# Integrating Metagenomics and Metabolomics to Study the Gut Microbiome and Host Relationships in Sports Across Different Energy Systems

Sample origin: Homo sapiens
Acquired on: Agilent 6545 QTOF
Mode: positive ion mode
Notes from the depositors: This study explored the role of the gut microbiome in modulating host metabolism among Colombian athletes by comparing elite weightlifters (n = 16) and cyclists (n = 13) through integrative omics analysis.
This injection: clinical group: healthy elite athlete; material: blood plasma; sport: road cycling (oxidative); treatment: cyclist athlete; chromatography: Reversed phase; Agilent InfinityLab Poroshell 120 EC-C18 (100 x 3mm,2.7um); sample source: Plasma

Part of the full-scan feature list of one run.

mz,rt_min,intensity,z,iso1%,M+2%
169.065,8.35,1.3e4,-,-,-
184.089,8.35,1.3e4,-,-,-
766.184,8.35,1.2e4,1,61,20
458.081,8.35,1.1e4,1,38,-
537.098,8.35,1.1e4,1,35,27
499.143,8.35,1.0e4,1,33,-
515.116,8.35,9.8e3,1,27,-
342.092,8.35,8.9e3,1,23,-
284.058,8.35,8.8e3,-,-,-
240.233,8.53,2.9e4,1,22,-
343.296,8.53,1.9e4,1,23,-
986.504,8.57,1.0e4,-,-,-
986.058,8.58,1.3e4,-,-,-
986.170,8.58,1.2e4,-,-,-
986.393,8.58,8.8e3,1,9,-
288.290,8.60,7.8e4,1,22,-
1093.307,8.60,1.2e4,-,-,-
1093.182,8.60,1.2e4,2,77,-
1093.055,8.60,1.1e4,2,109,-
985.946,8.60,1.1e4,3,118,-
980.392,8.62,1.4e4,1,10,22
881.953,8.62,1.1e4,-,-,-
583.256,8.62,7.9e3,1,37,-
979.724,8.63,5.4e4,1,5,-
979.612,8.63,4.7e4,3,125,-
979.501,8.63,2.6e4,3,253,-
881.853,8.63,1.1e4,-,-,-
979.390,8.63,1.1e4,-,-,-
882.154,8.63,9.7e3,-,-,-
979.778,8.63,9.5e3,-,-,-
881.753,8.63,8.3e3,2,97,-
980.058,8.65,4.3e4,1,3,-
1086.556,8.65,3.2e4,-,-,-
965.495,8.65,2.2e4,-,-,-
882.053,8.65,1.2e4,-,-,-
1086.055,8.67,6.3e4,-,-,-
1086.180,8.67,6.2e4,-,-,-
1085.929,8.67,4.6e4,2,92,-
1085.803,8.67,3.0e4,2,188,-
965.384,8.67,1.8e4,3,122,-
1085.679,8.67,1.1e4,-,-,-
980.000,8.67,9.3e3,2,84,-
1086.682,8.68,1.9e4,-,-,-
965.829,8.68,1.9e4,-,-,-
965.272,8.68,1.1e4,3,207,-
1086.243,8.68,9.8e3,-,-,-
288.290,8.70,1.7e5,1,18,2
355.263,8.71,1.6e4,1,31,-
373.274,8.71,9.4e3,1,21,-
1086.935,8.78,2.0e4,2,173,-
1087.813,8.78,1.3e4,-,-,-
1087.312,8.80,3.9e4,1,5,-
1087.187,8.80,3.8e4,1,9,-
1087.061,8.80,2.9e4,2,109,-
1087.687,8.80,2.0e4,-,-,-
149.024,8.81,7.5e4,1,8,-
121.029,8.81,1.3e4,-,-,-
1071.054,8.81,1.2e4,2,90,-
1071.679,8.81,7.9e3,-,-,-
1071.304,8.83,1.7e4,-,-,-
1071.179,8.83,1.5e4,1,11,-
1070.928,8.83,8.1e3,2,177,-
414.300,8.88,1.6e4,1,31,-
432.311,8.88,9.3e3,1,33,-
288.291,8.91,9.2e5,1,21,2
106.086,8.91,2.2e4,1,9,-
244.264,8.95,1.2e4,1,25,-
209.060,9.06,9.5e3,1,15,-
368.281,9.13,9.8e3,-,-,-
228.269,9.14,1.6e4,1,18,24
288.291,9.16,8.5e5,1,21,3
270.280,9.16,1.3e4,1,15,-
230.248,9.18,4.4e4,1,16,-
209.117,9.23,2.0e4,1,13,-
344.280,9.23,1.8e4,1,18,-
244.264,9.23,1.5e4,1,13,-
332.317,9.26,1.4e4,1,22,-
286.144,9.26,8.1e3,-,-,-
98.984,9.29,5.4e4,-,-,-
1087.316,9.42,1.4e4,1,18,-
1087.188,9.42,1.2e4,1,13,11
1087.005,9.42,8.0e3,2,87,-
1087.253,9.44,1.3e4,1,10,7
286.275,9.44,1.2e4,-,-,-
1087.130,9.44,1.1e4,1,13,-
268.264,9.44,1.1e4,-,-,-
1087.379,9.44,1.0e4,1,18,-
1079.312,9.44,1.0e4,-,-,-
1087.066,9.46,1.1e4,-,-,-
1079.063,9.46,8.2e3,-,-,-
1079.123,9.46,8.1e3,-,-,-
1079.250,9.47,1.0e4,-,-,-
1079.376,9.47,8.3e3,-,-,-
370.296,9.82,1.5e4,-,-,-
317.325,9.92,1.1e4,-,-,-
371.327,9.94,9.9e3,1,20,-
268.264,9.94,8.2e3,1,23,-
415.212,9.95,4.0e5,1,25,5
119.086,9.95,2.0e5,1,11,-
437.194,9.95,6.7e4,1,28,5
135.081,9.95,6.3e4,1,10,-
453.168,9.95,4.8e4,1,31,10
281.139,9.95,4.0e4,1,16,-
107.086,9.95,2.8e4,1,8,-
468.309,9.95,2.3e4,1,26,9
432.239,9.95,1.6e4,1,34,5
846.443,9.95,8.8e3,-,-,-
177.128,9.99,9.5e3,-,-,-
251.128,10.00,2.5e4,1,17,-
205.123,10.00,9.2e3,1,25,-
316.322,10.03,1.0e5,1,21,2
288.254,10.07,1.4e4,1,17,5
264.269,10.08,1.8e4,1,23,-
380.257,10.08,1.0e4,1,24,-
270.316,10.13,5.3e4,1,20,4
299.139,10.20,1.1e4,1,20,-
585.270,10.20,8.0e3,1,31,-
468.309,10.22,2.2e5,1,22,4
490.291,10.22,1.1e4,1,21,-
316.322,10.25,5.1e5,1,21,3
317.359,10.25,9.3e3,-,-,-
542.325,10.27,9.4e3,1,39,-
184.073,10.38,9.0e3,-,-,-
494.325,10.40,4.8e4,1,24,-
518.325,10.40,4.5e4,1,33,6
542.325,10.45,5.8e4,1,31,5
316.322,10.46,4.5e5,1,20,2
317.359,10.46,8.2e3,-,-,-
149.060,10.48,2.3e4,1,8,-
337.105,10.48,1.1e4,1,29,-
105.033,10.48,1.0e4,-,-,-
512.336,10.50,3.7e4,1,29,6
372.311,10.51,1.3e4,1,26,-
518.325,10.53,9.1e4,1,29,6
256.301,10.55,1.2e4,1,19,-
357.279,10.55,8.8e3,1,21,-
452.278,10.56,1.0e4,-,-,-
304.301,10.58,1.1e5,1,21,2
212.238,10.58,8.4e3,1,12,-
494.325,10.63,3.8e5,1,26,5
104.107,10.63,1.3e4,1,9,-
516.307,10.65,2.2e4,1,26,-
184.074,10.65,1.1e4,1,7,-
482.325,10.66,1.7e4,1,31,5
314.306,10.76,8.6e3,1,25,-
478.294,10.83,1.8e4,1,30,-
337.274,10.84,1.7e4,1,22,-
579.293,10.86,1.0e4,1,28,-
398.327,10.86,8.6e3,1,34,-
1039.674,10.89,1.4e4,-,-,-
502.293,10.89,1.0e4,1,36,-
520.342,10.91,8.4e5,1,30,5
184.074,10.91,1.1e5,1,5,1
542.323,10.91,5.9e4,1,30,-
558.296,10.91,1.7e4,1,27,15
104.107,10.91,1.2e4,-,-,-
125.000,10.91,1.1e4,-,-,-
619.259,10.91,8.6e3,1,47,-
361.275,10.91,8.3e3,1,25,-
482.325,10.93,1.5e5,1,28,5
504.307,10.93,1.2e4,1,31,-
603.293,10.93,1.1e4,1,46,10
568.341,10.94,3.5e4,1,30,7
566.322,10.94,1.4e4,1,30,-
544.341,10.96,2.0e5,1,31,6
478.294,11.07,1.4e5,1,26,5
526.294,11.07,3.9e4,1,28,6
337.275,11.07,2.0e4,1,22,-
502.294,11.09,7.4e4,1,28,5
568.341,11.12,1.7e5,1,32,5
542.323,11.12,1.1e5,1,27,-
558.296,11.12,3.0e4,1,37,16
522.391,11.12,2.2e4,-,-,-
502.329,11.12,2.2e4,1,22,6
1092.586,11.12,2.0e4,1,71,31
1050.657,11.12,2.0e4,2,110,-
1066.130,11.12,1.6e4,2,150,-
619.259,11.12,1.3e4,1,36,-
791.986,11.12,1.2e4,2,75,-
562.310,11.12,8.6e3,1,48,28
1021.628,11.12,8.2e3,1,58,-
548.301,11.12,8.1e3,2,64,-
521.346,11.14,1.1e6,1,21,3
1039.676,11.14,7.0e5,1,57,17
184.073,11.14,6.9e4,1,7,-
104.107,11.14,6.6e4,1,7,-
1061.656,11.14,4.9e4,1,67,-
1078.631,11.14,1.6e4,1,46,-
547.299,11.14,1.1e4,2,50,-
1067.635,11.14,1.1e4,-,-,-
546.797,11.14,8.6e3,-,-,-
544.342,11.16,1.0e6,1,34,6
1087.672,11.16,6.3e4,1,60,21
1065.680,11.16,4.4e4,1,29,-
545.390,11.16,3.4e4,1,19,-
1085.655,11.16,2.1e4,1,73,-
566.322,11.17,4.8e4,1,32,-
582.296,11.17,1.4e4,1,32,13
424.343,11.26,8.5e4,1,26,5
448.342,11.26,1.0e4,1,27,-
454.294,11.31,1.1e4,1,18,-
313.274,11.31,1.1e4,1,20,-
298.348,11.32,1.7e5,1,21,2
508.341,11.34,2.9e4,1,26,6
520.340,11.37,7.1e4,1,31,7
496.344,11.39,1.5e6,1,47,9
184.074,11.39,3.6e5,1,6,1
991.674,11.39,2.2e5,1,56,16
518.323,11.39,1.1e5,1,28,-
1013.655,11.39,3.5e4,1,61,-
125.000,11.39,3.1e4,-,-,-
534.296,11.39,3.0e4,1,25,12
104.107,11.39,1.9e4,1,7,-
1003.659,11.39,1.6e4,-,-,-
478.330,11.39,1.6e4,1,24,6
1044.585,11.39,1.4e4,1,64,-
595.258,11.39,1.4e4,1,55,19
755.988,11.39,1.2e4,2,84,-
1080.563,11.39,1.1e4,1,67,49
538.308,11.39,8.7e3,1,30,23
1015.632,11.40,1.8e4,1,59,23
98.984,11.40,1.3e4,-,-,-
546.356,11.45,6.7e4,1,32,6
570.356,11.49,4.8e4,1,32,5
431.316,11.49,2.6e4,1,30,-
332.332,11.52,1.0e4,-,-,-
454.294,11.59,9.4e4,1,24,4
313.274,11.59,1.4e4,1,22,-
235.170,11.60,1.6e4,1,23,-
504.309,11.60,1.4e4,-,-,-
538.309,11.64,1.1e4,1,33,-
1080.562,11.64,8.7e3,-,-,-
991.680,11.67,1.5e6,1,80,27
497.347,11.67,1.5e6,1,30,4
496.458,11.67,3.9e5,-,-,-
496.483,11.67,2.8e5,-,-,-
184.074,11.67,1.7e5,1,6,1
104.107,11.67,9.9e4,1,6,-
498.392,11.67,4.3e4,-,-,-
478.330,11.67,4.1e4,1,28,6
1018.130,11.67,2.9e4,2,154,-
125.000,11.67,1.7e4,-,-,-
771.967,11.67,1.6e4,2,77,-
524.300,11.67,1.3e4,2,58,-
522.798,11.67,1.3e4,2,99,-
755.987,11.67,1.2e4,2,82,-
258.110,11.67,1.2e4,1,15,-
770.464,11.67,1.1e4,2,139,-
1029.629,11.67,1.0e4,1,61,38
599.440,11.67,8.9e3,1,33,-
546.357,11.69,2.5e5,1,32,6
1041.690,11.69,1.1e5,1,58,20
1013.656,11.69,6.5e4,1,53,-
1003.657,11.69,3.0e4,2,74,-
1002.657,11.69,2.2e4,-,-,-
1015.637,11.70,3.4e4,1,60,19
1044.587,11.70,2.1e4,1,57,24
595.259,11.70,1.4e4,-,-,-
518.323,11.72,1.3e5,1,26,-
534.297,11.72,3.1e4,1,28,12
480.309,11.72,1.1e4,-,-,-
1080.564,11.72,1.1e4,1,56,50
400.343,11.73,1.4e5,1,23,-
522.357,11.80,6.2e5,1,29,5
332.332,11.80,8.9e4,1,28,3
544.338,11.80,4.5e4,1,31,-
560.312,11.80,9.9e3,1,29,12
284.332,11.87,3.6e4,1,18,2
570.356,11.87,3.5e4,1,31,7
372.348,11.92,8.2e3,1,26,-
480.310,11.98,9.6e4,1,27,4
339.290,11.98,1.2e4,1,29,-
426.359,12.00,1.3e5,1,27,-
546.355,12.02,4.4e4,1,29,8
438.299,12.02,1.2e4,1,25,-
482.361,12.05,1.5e5,1,25,5
184.074,12.05,5.1e4,1,7,-
1003.709,12.05,2.4e4,1,54,18
504.345,12.05,1.7e4,1,28,-
523.361,12.06,9.9e5,1,20,3
1043.706,12.06,4.3e5,1,56,18
544.338,12.06,1.4e5,1,29,-
104.107,12.06,6.3e4,1,6,-
1065.687,12.06,5.5e4,1,61,-
560.312,12.06,3.7e4,1,34,12
1067.670,12.06,2.8e4,1,60,23
1096.617,12.06,1.8e4,1,63,29
1054.688,12.06,1.7e4,2,134,-
621.274,12.06,1.2e4,1,33,10
795.010,12.06,1.1e4,2,69,-
1070.162,12.06,1.0e4,-,-,-
564.325,12.06,8.8e3,1,28,25
550.315,12.06,8.5e3,2,68,-
1001.694,12.08,1.1e4,1,65,-
480.346,12.10,1.2e5,1,26,-
399.251,12.20,2.3e4,1,19,-
233.190,12.23,2.6e4,1,11,-
572.372,12.25,2.8e4,1,30,6
510.356,12.26,4.1e4,1,30,6
326.379,12.36,1.1e5,1,27,4
101.060,12.38,8.3e3,-,-,-
508.377,12.41,6.6e4,1,24,-
510.356,12.43,1.7e5,1,26,4
532.338,12.43,1.0e4,1,39,-
548.372,12.46,4.7e4,1,30,-
223.064,12.56,1.5e4,1,23,15
243.175,12.58,1.5e4,1,22,-
762.559,12.59,1.7e4,1,40,13
149.024,12.63,2.6e5,1,8,2
121.029,12.63,3.7e4,1,8,-
129.019,12.63,2.8e4,1,8,-
185.081,12.63,2.4e4,1,13,-
718.532,12.63,1.8e4,1,44,16
383.205,12.63,1.6e4,1,20,-
548.372,12.63,1.5e4,1,28,-
772.586,12.63,1.3e4,1,36,24
361.223,12.63,1.1e4,1,22,-
301.142,12.63,1.1e4,1,14,-
111.008,12.63,1.0e4,-,-,-
93.034,12.63,8.9e3,-,-,-
121.040,12.63,8.7e3,-,-,-
811.668,12.63,8.5e3,1,72,-
782.572,12.64,4.5e5,1,45,-
758.572,12.64,3.6e5,1,44,-
784.585,12.64,1.6e5,1,39,-
760.585,12.64,1.4e5,1,37,10
786.602,12.64,1.3e5,1,44,18
808.587,12.64,5.3e4,1,52,-
810.600,12.64,2.8e4,1,40,-
732.555,12.64,2.0e4,1,51,19
768.591,12.64,1.8e4,1,46,-
794.607,12.64,1.7e4,1,55,-
812.617,12.64,1.5e4,1,54,18
744.591,12.64,1.3e4,1,48,-
496.341,12.64,1.3e4,-,-,-
742.576,12.64,1.3e4,1,44,-
703.576,12.64,1.2e4,1,49,-
766.576,12.64,1.1e4,-,-,-
785.648,12.64,9.9e3,-,-,-
834.602,12.64,9.4e3,1,45,-
756.555,12.64,9.1e3,1,44,-
770.605,12.64,8.5e3,1,48,-
674.506,12.68,2.2e4,1,34,9
630.480,12.69,2.4e4,1,37,9
586.453,12.72,2.9e4,1,29,9
542.427,12.76,2.8e4,1,31,6
498.401,12.79,2.6e4,1,29,6
339.196,12.81,2.1e4,1,23,-
430.390,12.82,4.6e4,1,30,5
454.374,12.82,1.9e4,1,31,7
410.348,12.84,9.8e3,1,19,-
393.322,12.84,9.4e3,1,31,-
428.375,12.86,4.8e4,1,28,-
349.295,12.86,9.9e3,1,23,-
854.585,12.87,1.1e4,1,45,15
360.363,12.91,3.0e4,1,26,6
810.558,12.91,2.1e4,1,42,16
524.373,12.92,8.3e5,1,30,5
184.074,12.92,9.2e4,1,7,-
546.354,12.92,6.6e4,1,30,-
125.000,12.92,1.1e4,-,-,-
766.532,12.94,2.8e4,1,40,13
525.420,12.94,2.1e4,-,-,-
562.327,12.94,1.4e4,1,28,-
722.506,12.99,3.8e4,1,42,12
678.480,13.02,4.3e4,1,37,9
634.453,13.05,3.9e4,1,38,10
400.380,13.05,1.3e4,1,30,-
590.427,13.10,4.0e4,1,37,7
482.325,13.14,7.7e4,1,27,5
546.400,13.14,3.3e4,-,-,-
341.305,13.14,9.8e3,1,18,-
502.375,13.17,2.1e4,1,27,7
458.348,13.19,9.6e3,1,27,-
547.403,13.20,9.5e3,-,-,-
524.380,13.22,1.5e6,-,-,-
525.377,13.22,1.2e6,1,21,3
1047.738,13.22,7.1e5,1,58,18
546.354,13.22,1.9e5,1,29,5
1069.719,13.22,7.4e4,1,62,24
184.074,13.22,5.6e4,1,6,-
1058.720,13.22,2.0e4,2,122,-
552.331,13.22,1.7e4,2,58,-
506.361,13.22,1.6e4,1,37,9
1074.695,13.22,1.2e4,1,64,62
814.014,13.22,1.1e4,2,90,-
623.291,13.22,8.5e3,1,44,-
104.107,13.24,5.4e4,1,6,-
562.328,13.24,4.1e4,1,34,16
626.297,13.24,9.6e3,1,40,44
646.279,13.27,9.4e3,1,43,28
257.191,13.30,1.9e4,1,17,-
185.118,13.52,4.6e4,1,9,-
139.112,13.52,3.1e4,1,10,-
550.388,13.52,2.6e4,1,33,6
121.101,13.52,1.5e4,-,-,-
309.204,13.52,1.3e4,1,22,23
111.117,13.60,3.3e4,1,10,-
69.070,13.60,1.3e4,-,-,-
466.330,13.60,8.1e3,1,27,-
